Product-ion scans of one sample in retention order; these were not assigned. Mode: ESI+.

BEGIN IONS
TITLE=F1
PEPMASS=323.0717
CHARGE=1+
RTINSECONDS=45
92.111 4
142.018 8
160.028 17
161.021 26
185.042 92
305.079 34
323.070 100
END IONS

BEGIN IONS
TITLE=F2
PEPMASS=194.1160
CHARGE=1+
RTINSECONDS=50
107.049 5
135.044 65
176.118 5
194.115 100
END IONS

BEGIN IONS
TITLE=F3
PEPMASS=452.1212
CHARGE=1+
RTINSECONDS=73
295.369 2
335.094 45
452.119 100
END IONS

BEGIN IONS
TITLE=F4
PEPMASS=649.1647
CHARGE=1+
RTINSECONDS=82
98.975 22
107.049 37
116.986 11
158.996 100
177.007 47
205.017 4
219.018 37
233.032 25
237.026 5
251.043 3
275.043 38
307.070 3
335.064 28
353.075 49
441.106 19
483.116 16
END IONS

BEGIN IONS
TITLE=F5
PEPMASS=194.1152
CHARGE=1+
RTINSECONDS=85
107.049 3
135.044 47
176.118 100
194.116 82
END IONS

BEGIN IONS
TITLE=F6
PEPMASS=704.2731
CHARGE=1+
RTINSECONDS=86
107.049 12
140.068 100
301.118 62
302.121 35
425.138 3
426.146 3
END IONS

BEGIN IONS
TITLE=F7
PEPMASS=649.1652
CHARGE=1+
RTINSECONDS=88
98.975 25
107.049 36
116.986 13
158.996 100
177.007 47
219.017 35
233.033 26
275.043 39
307.070 4
335.064 35
353.075 43
441.106 13
483.116 14
576.916 3
END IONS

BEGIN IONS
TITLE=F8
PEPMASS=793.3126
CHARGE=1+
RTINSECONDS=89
100.112 4
107.049 10
157.047 11
212.127 4
229.154 13
391.157 100
425.141 18
END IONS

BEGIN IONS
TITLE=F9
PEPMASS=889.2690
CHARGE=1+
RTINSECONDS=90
107.049 30
174.991 6
193.001 13
219.017 30
237.027 13
239.021 5
277.022 40
295.032 32
383.064 100
441.108 12
459.083 11
487.112 8
END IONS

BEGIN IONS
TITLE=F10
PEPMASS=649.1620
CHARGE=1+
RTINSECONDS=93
98.975 23
107.049 34
116.986 16
158.996 100
177.007 49
219.018 35
233.033 31
251.044 4
275.044 33
335.064 28
353.074 44
395.976 3
441.107 16
483.114 12
END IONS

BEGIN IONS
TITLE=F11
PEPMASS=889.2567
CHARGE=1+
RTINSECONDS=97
107.049 28
170.997 5
174.991 8
189.007 4
191.023 3
193.002 15
219.017 29
237.029 14
277.022 33
295.032 45
381.072 3
383.064 100
441.108 14
459.078 4
487.110 8
706.720 3
END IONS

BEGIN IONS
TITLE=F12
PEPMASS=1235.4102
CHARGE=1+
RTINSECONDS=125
107.049 50
245.063 84
361.110 100
629.204 83
END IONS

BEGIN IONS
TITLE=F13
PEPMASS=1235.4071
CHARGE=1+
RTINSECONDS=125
107.049 43
108.052 3
245.063 80
361.110 100
629.204 72
END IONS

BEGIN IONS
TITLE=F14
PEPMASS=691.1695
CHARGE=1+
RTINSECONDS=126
98.975 21
107.049 57
112.991 13
116.986 9
131.001 13
158.996 30
173.012 100
177.007 26
191.022 46
201.006 63
215.022 17
219.017 40
233.033 52
247.048 11
257.033 74
261.027 30
265.037 7
275.043 59
303.038 8
317.053 75
331.070 8
335.062 11
349.082 12
377.075 71
391.091 8
395.086 30
483.117 11
525.125 16
END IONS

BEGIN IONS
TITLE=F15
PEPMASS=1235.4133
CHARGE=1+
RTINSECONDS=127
107.049 38
245.063 79
361.110 100
629.204 77
819.901 3
820.053 3
END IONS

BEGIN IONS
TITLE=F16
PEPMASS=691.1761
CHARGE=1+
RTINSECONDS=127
98.975 24
107.049 51
112.991 7
116.986 13
131.001 11
158.996 42
173.012 100
177.007 23
191.022 43
201.007 62
215.022 15
219.017 50
223.028 5
233.033 46
247.048 6
257.032 73
261.028 28
265.038 7
275.043 64
317.053 76
331.072 11
349.080 13
353.075 6
377.075 68
391.092 5
395.084 28
483.115 15
525.126 13
END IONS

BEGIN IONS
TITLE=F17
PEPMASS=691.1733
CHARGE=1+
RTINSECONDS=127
98.975 22
107.049 54
112.990 6
116.986 7
131.002 6
149.012 5
158.996 44
173.012 100
177.007 23
191.023 29
201.007 55
215.023 8
219.017 46
233.034 48
247.049 4
257.033 70
261.028 25
275.043 55
317.053 63
331.070 5
349.079 17
377.075 58
395.085 14
483.117 14
525.125 21
565.582 4
END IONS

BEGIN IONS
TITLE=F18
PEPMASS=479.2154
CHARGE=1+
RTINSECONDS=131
89.060 11
90.063 4
133.086 4
243.087 16
244.095 73
347.166 13
362.134 5
378.151 10
379.160 24
462.288 3
479.210 100
END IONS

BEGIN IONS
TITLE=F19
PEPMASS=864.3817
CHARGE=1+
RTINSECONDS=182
351.141 14
683.339 12
685.355 100
804.361 7
864.382 7
END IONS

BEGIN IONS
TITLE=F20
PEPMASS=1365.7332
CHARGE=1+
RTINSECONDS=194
101.118 5
184.196 5
351.143 11
429.111 6
466.362 6
547.984 7
687.371 100
701.349 77
END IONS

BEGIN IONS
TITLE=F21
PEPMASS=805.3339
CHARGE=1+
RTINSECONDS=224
98.975 8
170.996 6
197.047 7
201.007 5
213.044 18
215.059 16
219.017 100
237.027 82
239.059 8
291.053 5
341.089 33
359.103 7
367.105 8
385.117 6
399.182 6
401.164 6
415.179 19
433.192 9
441.196 15
459.207 8
519.238 5
537.253 14
555.261 6
559.224 5
699.307 24
717.315 57
745.306 65
759.326 76
END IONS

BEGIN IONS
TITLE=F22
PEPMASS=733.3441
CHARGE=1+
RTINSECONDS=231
98.975 37
116.986 7
158.997 22
177.007 9
219.018 6
267.090 16
285.100 6
355.910 5
377.955 4
387.134 10
435.209 5
567.297 33
585.305 7
687.337 16
705.352 32
733.345 100
END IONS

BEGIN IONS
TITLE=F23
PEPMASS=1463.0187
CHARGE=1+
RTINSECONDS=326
86.096 15
125.000 5
146.982 12
184.073 100
595.471 7
719.462 6
778.534 11
END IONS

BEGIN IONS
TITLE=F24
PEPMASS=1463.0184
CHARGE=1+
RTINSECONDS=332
86.096 17
125.000 6
146.982 11
184.073 100
595.470 9
719.457 7
778.534 10
END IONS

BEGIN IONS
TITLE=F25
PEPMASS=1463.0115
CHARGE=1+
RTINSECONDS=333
86.096 19
125.000 8
146.981 13
184.073 100
595.469 7
719.462 5
778.537 9
END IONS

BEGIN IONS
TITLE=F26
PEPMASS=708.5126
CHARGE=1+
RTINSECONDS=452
134.981 6
327.078 12
383.140 33
439.203 55
495.265 100
551.328 42
596.474 6
607.390 41
663.453 29
END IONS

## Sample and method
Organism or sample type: Cucumis melo and Bacillus subtilis
Instrument: Q Exactive
Preparation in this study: Root extracts from bacterized melon seeds after 5 days, analysed by LC-MS/MS on a Q Exactive.
Strain: FZB42
Material: seed root
Setting: root position: inicio
Genotype: bmyA fen double knockout
Time: 5 days
Data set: Bacterized roots 3
